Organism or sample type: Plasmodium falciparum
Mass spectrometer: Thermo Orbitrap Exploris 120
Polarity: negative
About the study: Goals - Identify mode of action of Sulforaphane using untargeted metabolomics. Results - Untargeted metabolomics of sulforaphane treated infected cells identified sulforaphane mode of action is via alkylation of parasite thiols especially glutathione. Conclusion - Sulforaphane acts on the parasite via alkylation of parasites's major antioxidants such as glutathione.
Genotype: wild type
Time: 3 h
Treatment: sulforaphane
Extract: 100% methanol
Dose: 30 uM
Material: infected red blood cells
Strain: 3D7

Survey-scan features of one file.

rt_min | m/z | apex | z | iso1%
2.78 | 309.170 | 5.8e5 | 1 | 23
2.78 | 255.225 | 1.2e5 | - | -
2.78 | 187.097 | 1.0e5 | - | -
2.78 | 255.124 | 8.6e4 | - | -
2.79 | 241.217 | 4.7e5 | - | -
2.79 | 793.541 | 4.5e5 | - | -
2.79 | 267.160 | 2.9e5 | - | -
2.79 | 220.147 | 1.7e5 | - | -
2.79 | 255.242 | 1.4e5 | - | -
2.79 | 336.327 | 1.2e5 | - | -
2.79 | 804.540 | 1.2e5 | - | -
2.79 | 295.264 | 1.1e5 | - | -
2.79 | 309.222 | 1.1e5 | - | -
2.79 | 330.252 | 1.0e5 | - | -
2.79 | 562.521 | 9.7e4 | - | -
2.81 | 870.587 | 5.7e5 | - | -
2.81 | 722.514 | 4.5e5 | - | -
2.81 | 200.174 | 2.6e5 | - | -
2.81 | 267.233 | 2.4e5 | - | -
2.81 | 841.544 | 2.3e5 | - | -
2.81 | 285.271 | 1.9e5 | - | -
2.81 | 237.109 | 1.5e5 | - | -
2.81 | 306.252 | 1.2e5 | - | -
2.81 | 93.020 | 1.0e5 | - | -
2.81 | 223.170 | 1.0e5 | - | -
2.81 | 189.132 | 6.5e4 | - | -
2.82 | 806.556 | 5.6e5 | 1 | 54
2.82 | 689.496 | 1.8e5 | - | -
2.82 | 687.521 | 1.8e5 | - | -
2.82 | 313.181 | 1.6e5 | - | -
2.82 | 833.575 | 1.1e5 | - | -
2.82 | 633.511 | 9.5e4 | - | -
2.82 | 642.583 | 7.9e4 | - | -
2.84 | 185.155 | 3.9e5 | - | -
2.84 | 304.236 | 2.3e5 | - | -
2.84 | 227.165 | 7.6e4 | - | -
2.84 | 756.555 | 7.2e4 | - | -
2.85 | 796.562 | 3.4e5 | - | -
2.85 | 805.580 | 1.5e5 | - | -
2.85 | 90.952 | 1.4e5 | - | -
2.85 | 523.287 | 1.3e5 | - | -
2.85 | 820.521 | 1.1e5 | - | -
2.85 | 1010.752 | 1.1e5 | - | -
2.85 | 479.374 | 9.8e4 | - | -
2.85 | 144.965 | 8.9e4 | - | -
2.85 | 299.149 | 7.0e4 | - | -
2.85 | 125.900 | 6.8e4 | - | -
2.85 | 285.134 | 6.1e4 | - | -
2.87 | 713.496 | 5.7e5 | - | -
2.87 | 599.320 | 5.4e5 | - | -
2.87 | 869.575 | 4.7e5 | - | -
2.87 | 688.493 | 4.4e5 | - | -
2.87 | 871.591 | 2.9e5 | - | -
2.87 | 270.252 | 1.5e5 | - | -
2.87 | 187.134 | 9.5e4 | - | -
2.87 | 818.595 | 8.4e4 | - | -
2.88 | 638.509 | 5.4e5 | - | -
2.88 | 302.221 | 2.2e5 | - | -
2.88 | 736.531 | 1.1e5 | - | -
2.88 | 758.572 | 8.6e4 | - | -
2.88 | 316.200 | 8.5e4 | - | -
2.88 | 199.134 | 7.0e4 | - | -
2.90 | 702.509 | 2.9e5 | 1 | 52
2.90 | 723.517 | 2.1e5 | - | -
2.90 | 832.572 | 2.0e5 | - | -
2.90 | 255.242 | 1.3e5 | - | -
2.90 | 651.521 | 1.2e5 | - | -
2.90 | 255.225 | 9.6e4 | - | -
2.90 | 281.259 | 7.8e4 | - | -
2.91 | 835.590 | 3.4e5 | - | -
2.91 | 752.553 | 1.1e5 | - | -
2.91 | 721.482 | 8.4e4 | - | -
2.91 | 235.170 | 8.3e4 | - | -
2.91 | 91.063 | 5.9e4 | - | -
2.93 | 522.284 | 3.8e5 | - | -
2.93 | 872.603 | 2.2e5 | - | -
2.93 | 201.150 | 1.7e5 | - | -
2.93 | 611.403 | 1.0e5 | - | -
2.93 | 616.471 | 9.9e4 | - | -
2.93 | 94.066 | 8.6e4 | - | -
2.93 | 257.139 | 6.9e4 | - | -
2.94 | 600.324 | 1.7e5 | - | -
2.94 | 213.150 | 9.6e4 | - | -
2.94 | 207.103 | 9.3e4 | - | -
2.96 | 388.155 | 2.1e5 | - | -
2.96 | 735.530 | 1.3e5 | - | -
2.97 | 801.578 | 4.7e5 | 1 | 54
2.97 | 792.557 | 4.0e5 | 1 | 62
2.97 | 91.287 | 3.0e5 | - | -
2.97 | 524.300 | 2.0e5 | - | -
2.97 | 317.212 | 1.9e5 | - | -
2.97 | 374.245 | 1.8e5 | - | -
2.97 | 873.606 | 1.3e5 | - | -
2.97 | 647.466 | 1.2e5 | - | -
2.97 | 153.992 | 1.1e5 | - | -
2.97 | 313.239 | 1.0e5 | - | -
2.97 | 371.066 | 9.2e4 | - | -
2.97 | 222.158 | 8.6e4 | - | -
2.97 | 333.207 | 7.0e4 | - | -
2.97 | 82.281 | 6.0e4 | - | -
2.99 | 718.530 | 6.7e5 | 1 | 22
2.99 | 611.526 | 3.2e5 | 1 | 49
2.99 | 566.552 | 3.0e5 | - | -
2.99 | 790.538 | 2.9e5 | - | -
2.99 | 896.603 | 2.4e5 | 1 | 56
2.99 | 597.305 | 1.6e5 | - | -
2.99 | 253.145 | 1.5e5 | - | -
2.99 | 639.512 | 1.3e5 | - | -
2.99 | 79.391 | 1.2e5 | - | -
2.99 | 809.575 | 1.0e5 | - | -
2.99 | 571.289 | 1.0e5 | - | -
2.99 | 82.505 | 8.9e4 | - | -
2.99 | 724.499 | 7.8e4 | - | -
2.99 | 655.495 | 7.6e4 | - | -
2.99 | 84.841 | 5.9e4 | - | -
2.99 | 328.155 | 5.9e4 | - | -
3.00 | 664.524 | 5.3e5 | - | -
3.00 | 315.196 | 2.5e5 | - | -
3.00 | 195.066 | 2.3e5 | - | -
3.00 | 209.095 | 2.1e5 | - | -
3.00 | 196.984 | 1.9e5 | - | -
3.00 | 781.543 | 1.2e5 | - | -
3.00 | 836.593 | 1.0e5 | - | -
3.00 | 183.139 | 8.4e4 | - | -
3.00 | 611.490 | 8.0e4 | - | -
3.00 | 726.545 | 8.0e4 | - | -
3.00 | 223.134 | 7.7e4 | - | -
3.00 | 197.155 | 6.8e4 | - | -
3.00 | 85.172 | 6.5e4 | - | -
3.02 | 189.132 | 7.2e4 | - | -
3.02 | 169.087 | 6.7e4 | - | -
3.02 | 110.025 | 6.6e4 | - | -
3.02 | 76.970 | 6.5e4 | - | -
3.03 | 804.576 | 2.7e5 | - | -
3.03 | 116.072 | 7.8e4 | - | -
3.03 | 697.292 | 5.9e4 | - | -
3.05 | 834.587 | 5.6e5 | - | -
3.05 | 780.540 | 2.2e5 | - | -
3.05 | 638.545 | 1.4e5 | - | -
3.05 | 128.035 | 9.9e4 | - | -
3.06 | 618.583 | 2.5e5 | 1 | 57
3.06 | 700.529 | 1.4e5 | - | -
3.06 | 215.165 | 1.0e5 | - | -
3.06 | 792.595 | 7.9e4 | - | -
3.06 | 689.536 | 7.8e4 | - | -
3.08 | 158.127 | 5.7e5 | - | -
3.08 | 820.622 | 9.5e4 | - | -
3.08 | 205.123 | 9.1e4 | - | -
3.09 | 191.108 | 3.6e5 | - | -
3.09 | 79.615 | 3.2e5 | - | -
3.09 | 639.558 | 1.5e5 | - | -
3.09 | 567.555 | 1.4e5 | - | -
3.09 | 79.726 | 1.2e5 | - | -
3.09 | 98.025 | 1.1e5 | - | -
3.09 | 621.602 | 9.0e4 | - | -
3.09 | 307.212 | 8.1e4 | - | -
3.09 | 847.653 | 8.0e4 | - | -
3.09 | 169.123 | 7.5e4 | - | -
3.09 | 747.564 | 7.5e4 | - | -
3.09 | 672.630 | 6.7e4 | - | -
3.09 | 116.929 | 6.4e4 | - | -
3.11 | 701.533 | 8.9e4 | - | -
3.11 | 199.134 | 8.8e4 | - | -
3.11 | 311.223 | 7.0e4 | - | -
3.11 | 94.402 | 5.8e4 | - | -
3.12 | 88.285 | 1.1e5 | - | -
3.12 | 592.568 | 8.1e4 | - | -
3.12 | 125.900 | 7.8e4 | - | -
3.12 | 758.572 | 7.7e4 | - | -
3.14 | 500.278 | 7.3e4 | - | -
3.14 | 640.561 | 6.2e4 | - | -
3.15 | 584.357 | 2.1e5 | 1 | 42
3.15 | 730.541 | 2.1e5 | - | -
3.15 | 257.155 | 1.5e5 | - | -
3.15 | 233.155 | 1.1e5 | - | -
3.15 | 174.122 | 9.5e4 | - | -
3.15 | 257.176 | 9.2e4 | - | -
3.15 | 199.145 | 8.2e4 | - | -
3.15 | 203.129 | 8.0e4 | - | -
3.17 | 648.621 | 1.6e5 | - | -
3.17 | 582.342 | 1.4e5 | - | -
3.17 | 226.181 | 1.2e5 | - | -
3.17 | 71.847 | 8.2e4 | - | -
3.17 | 82.729 | 6.7e4 | - | -
3.17 | 832.608 | 6.1e4 | - | -
3.17 | 522.489 | 5.9e4 | - | -
3.19 | 205.160 | 4.9e5 | 1 | 16
3.19 | 791.592 | 1.4e5 | - | -
3.19 | 750.509 | 5.9e4 | - | -
3.20 | 255.242 | 7.4e4 | - | -
3.22 | 480.310 | 1.6e5 | 1 | 30
3.22 | 439.256 | 1.0e5 | - | -
3.22 | 872.659 | 6.8e4 | - | -
3.22 | 818.594 | 6.2e4 | - | -
3.23 | 478.294 | 1.7e5 | - | -
3.23 | 177.092 | 1.2e5 | - | -
3.23 | 211.134 | 8.5e4 | - | -
3.23 | 453.281 | 8.0e4 | - | -
3.25 | 141.092 | 1.4e5 | - | -
3.25 | 284.114 | 9.4e4 | - | -
3.25 | 984.734 | 9.2e4 | - | -
3.25 | 790.556 | 8.9e4 | - | -
3.25 | 343.130 | 7.9e4 | - | -
3.25 | 217.144 | 7.0e4 | - | -
3.26 | 556.325 | 2.2e5 | 1 | 33
3.26 | 526.315 | 1.3e5 | - | -
3.28 | 452.278 | 3.0e5 | - | -
3.28 | 391.285 | 1.4e5 | - | -
3.28 | 155.108 | 1.4e5 | - | -
3.28 | 164.072 | 1.3e5 | - | -
3.28 | 125.900 | 9.6e4 | - | -
3.28 | 542.346 | 7.6e4 | - | -
3.29 | 224.093 | 2.5e5 | - | -
3.29 | 448.307 | 1.8e5 | - | -
3.29 | 85.029 | 8.5e4 | - | -
3.29 | 254.221 | 6.1e4 | - | -
3.31 | 163.076 | 3.1e5 | - | -
3.31 | 741.498 | 3.1e5 | - | -
3.31 | 540.331 | 9.7e4 | - | -
3.31 | 93.020 | 8.0e4 | - | -
3.31 | 79.276 | 7.8e4 | - | -
3.32 | 955.689 | 2.2e5 | 1 | 50
3.32 | 137.027 | 1.9e5 | - | -
3.32 | 406.184 | 1.2e5 | - | -
3.32 | 249.171 | 1.1e5 | - | -
3.34 | 185.118 | 1.4e5 | - | -
3.34 | 969.705 | 1.3e5 | 1 | 67
3.34 | 247.155 | 7.0e4 | - | -
3.34 | 227.176 | 6.8e4 | - | -
3.34 | 386.182 | 6.7e4 | - | -
3.35 | 255.114 | 4.1e5 | - | -
3.35 | 331.130 | 1.1e5 | - | -
3.35 | 224.056 | 7.2e4 | - | -
3.35 | 286.226 | 6.2e4 | - | -
3.37 | 197.082 | 2.1e5 | - | -
3.37 | 75.278 | 1.7e5 | - | -
3.37 | 590.331 | 1.6e5 | - | -
3.37 | 268.083 | 1.1e5 | - | -
3.37 | 82.167 | 8.3e4 | - | -
3.37 | 197.118 | 8.2e4 | - | -
3.37 | 92.022 | 7.4e4 | - | -
3.38 | 407.280 | 4.0e5 | - | -
3.38 | 316.657 | 3.9e5 | - | -
3.38 | 228.160 | 3.5e5 | - | -
3.38 | 199.097 | 3.1e5 | - | -
3.38 | 227.092 | 2.9e5 | - | -
3.38 | 213.113 | 2.5e5 | - | -
3.38 | 464.302 | 2.3e5 | - | -
3.38 | 240.088 | 2.2e5 | - | -
3.38 | 639.344 | 2.1e5 | 1 | 47
3.38 | 187.097 | 2.1e5 | - | -
3.38 | 211.098 | 2.0e5 | - | -
3.38 | 183.103 | 1.9e5 | - | -
3.38 | 215.092 | 1.7e5 | - | -
3.38 | 81.059 | 1.5e5 | - | -
3.38 | 225.113 | 1.2e5 | - | -
3.38 | 231.124 | 1.1e5 | - | -
3.38 | 82.616 | 9.7e4 | - | -
3.38 | 99.009 | 9.4e4 | - | -
3.38 | 159.066 | 9.3e4 | - | -
3.38 | 127.076 | 6.8e4 | - | -
3.40 | 227.129 | 5.8e5 | - | -
3.40 | 189.113 | 5.3e5 | - | -
3.40 | 370.235 | 5.3e5 | - | -
3.40 | 498.257 | 5.0e5 | - | -
3.40 | 287.150 | 4.8e5 | - | -
3.40 | 229.144 | 3.7e5 | - | -
3.40 | 157.087 | 3.2e5 | - | -
3.40 | 214.145 | 3.0e5 | - | -
3.40 | 254.103 | 2.9e5 | - | -
3.40 | 261.134 | 2.8e5 | - | -
3.40 | 547.317 | 2.7e5 | - | -
3.40 | 273.134 | 2.6e5 | - | -
3.40 | 591.343 | 2.5e5 | 1 | 29
3.40 | 243.124 | 2.5e5 | - | -
3.40 | 259.119 | 2.4e5 | - | -
3.40 | 213.077 | 2.2e5 | - | -
3.40 | 226.108 | 2.1e5 | - | -
3.40 | 525.235 | 2.0e5 | - | -
3.40 | 134.061 | 1.8e5 | - | -
3.40 | 257.176 | 1.8e5 | - | -
3.40 | 269.103 | 1.6e5 | - | -
3.40 | 186.113 | 1.6e5 | - | -
3.40 | 229.156 | 1.6e5 | - | -
3.40 | 257.140 | 1.6e5 | - | -
3.40 | 180.067 | 1.6e5 | - | -
3.40 | 285.134 | 1.5e5 | - | -
3.40 | 301.166 | 1.5e5 | - | -
3.40 | 203.129 | 1.5e5 | - | -
3.40 | 271.155 | 1.5e5 | - | -
3.40 | 217.108 | 1.4e5 | - | -
3.40 | 257.151 | 1.4e5 | - | -
3.40 | 201.113 | 1.4e5 | - | -
3.40 | 201.077 | 1.3e5 | - | -
3.40 | 215.129 | 1.3e5 | - | -
3.40 | 283.155 | 1.3e5 | - | -
3.40 | 210.077 | 1.3e5 | - | -
3.40 | 271.166 | 1.2e5 | - | -
3.40 | 171.066 | 1.2e5 | - | -
3.40 | 196.061 | 1.2e5 | - | -
3.40 | 169.087 | 1.0e5 | - | -
3.40 | 229.108 | 1.0e5 | - | -
3.40 | 269.139 | 1.0e5 | - | -
3.40 | 771.568 | 9.9e4 | - | -
3.40 | 257.103 | 9.6e4 | - | -
3.40 | 239.092 | 9.4e4 | - | -
3.40 | 93.020 | 9.0e4 | - | -
3.40 | 203.092 | 8.8e4 | - | -
3.40 | 255.160 | 8.8e4 | - | -
3.40 | 74.025 | 8.7e4 | - | -
3.40 | 192.067 | 8.2e4 | - | -
3.40 | 271.119 | 8.0e4 | - | -
3.40 | 245.103 | 7.4e4 | - | -
3.40 | 173.082 | 7.3e4 | - | -
3.40 | 143.035 | 6.7e4 | - | -
3.40 | 183.139 | 6.7e4 | - | -
3.41 | 569.265 | 1.9e5 | - | -
3.41 | 649.411 | 1.5e5 | - | -
3.41 | 170.082 | 1.3e5 | - | -
3.41 | 143.071 | 1.1e5 | - | -
3.41 | 589.328 | 1.1e5 | - | -
3.41 | 187.061 | 1.0e5 | - | -
3.41 | 438.236 | 7.7e4 | - | -
3.41 | 157.051 | 7.0e4 | - | -
3.43 | 198.077 | 7.0e4 | - | -
3.44 | 310.130 | 1.1e5 | - | -
3.46 | 695.508 | 2.9e5 | 1 | 44
3.46 | 116.928 | 1.8e5 | - | -
3.46 | 752.553 | 9.1e4 | - | -
3.46 | 225.168 | 7.8e4 | - | -
3.46 | 735.531 | 6.6e4 | - | -
3.47 | 143.916 | 2.1e5 | - | -
3.47 | 226.158 | 7.1e4 | - | -
3.49 | 306.077 | 1.5e5 | - | -
3.49 | 182.009 | 9.5e4 | - | -
3.49 | 251.096 | 6.0e4 | - | -
3.50 | 191.020 | 8.0e4 | - | -
3.50 | 675.488 | 6.9e4 | - | -
3.52 | 739.512 | 4.3e5 | - | -
3.52 | 283.256 | 1.1e5 | - | -
3.52 | 134.895 | 8.1e4 | - | -
3.53 | 164.035 | 1.4e5 | - | -
3.53 | 96.970 | 9.6e4 | - | -
3.53 | 93.001 | 6.8e4 | - | -
3.53 | 781.544 | 5.8e4 | - | -
3.55 | 119.035 | 6.2e4 | - | -
3.56 | 93.020 | 8.1e4 | - | -
3.58 | 685.505 | 8.8e4 | - | -
3.58 | 565.540 | 7.0e4 | - | -
3.59 | 169.098 | 1.7e5 | - | -
3.59 | 190.054 | 1.3e5 | - | -
3.61 | 116.072 | 7.7e4 | - | -
3.62 | 85.029 | 8.5e4 | - | -
3.64 | 136.040 | 1.2e5 | - | -
3.64 | 267.114 | 8.7e4 | - | -
3.64 | 359.125 | 7.2e4 | - | -
3.65 | 105.936 | 1.2e5 | - | -
3.67 | 128.035 | 1.2e5 | - | -
3.68 | 90.010 | 1.8e5 | - | -
3.68 | 820.622 | 6.1e4 | - | -
3.70 | 818.594 | 6.1e4 | - | -
3.71 | 283.256 | 1.2e5 | - | -
3.71 | 377.135 | 6.3e4 | - | -
3.71 | 135.971 | 5.8e4 | - | -
3.73 | 187.007 | 3.0e5 | - | -
3.73 | 809.575 | 6.8e4 | - | -
3.74 | 132.868 | 8.9e4 | - | -
3.74 | 612.529 | 7.9e4 | - | -
3.74 | 93.020 | 7.0e4 | - | -
3.76 | 592.568 | 8.1e4 | - | -
3.79 | 93.020 | 7.4e4 | - | -
3.81 | 165.019 | 7.4e4 | - | -
3.82 | 139.007 | 6.4e4 | - | -
3.84 | 125.900 | 1.3e5 | - | -
3.84 | 127.897 | 5.7e4 | - | -
3.85 | 130.051 | 5.9e4 | - | -
3.87 | 283.256 | 1.3e5 | - | -
3.87 | 112.052 | 6.2e4 | - | -
3.88 | 123.902 | 3.6e5 | - | -
3.88 | 638.544 | 7.2e4 | - | -
3.88 | 134.865 | 5.9e4 | - | -
3.91 | 283.256 | 1.3e5 | - | -
3.93 | 281.259 | 6.2e4 | - | -
3.94 | 1007.732 | 8.6e4 | - | -
3.94 | 687.521 | 7.5e4 | - | -
3.97 | 469.340 | 9.3e4 | - | -
3.99 | 758.571 | 9.2e4 | 1 | 38
3.99 | 93.020 | 6.7e4 | - | -
3.99 | 701.533 | 6.4e4 | - | -
3.99 | 636.493 | 6.3e4 | - | -
3.99 | 170.997 | 6.3e4 | - | -
4.02 | 281.241 | 6.3e4 | - | -
4.05 | 709.610 | 6.6e4 | - | -
4.05 | 633.602 | 5.8e4 | - | -
4.06 | 94.402 | 6.2e4 | - | -
4.11 | 770.568 | 5.8e4 | - | -
4.14 | 101.024 | 1.1e5 | - | -
4.14 | 130.087 | 7.1e4 | - | -
4.16 | 88.040 | 9.8e4 | - | -
4.16 | 651.521 | 7.5e4 | - | -
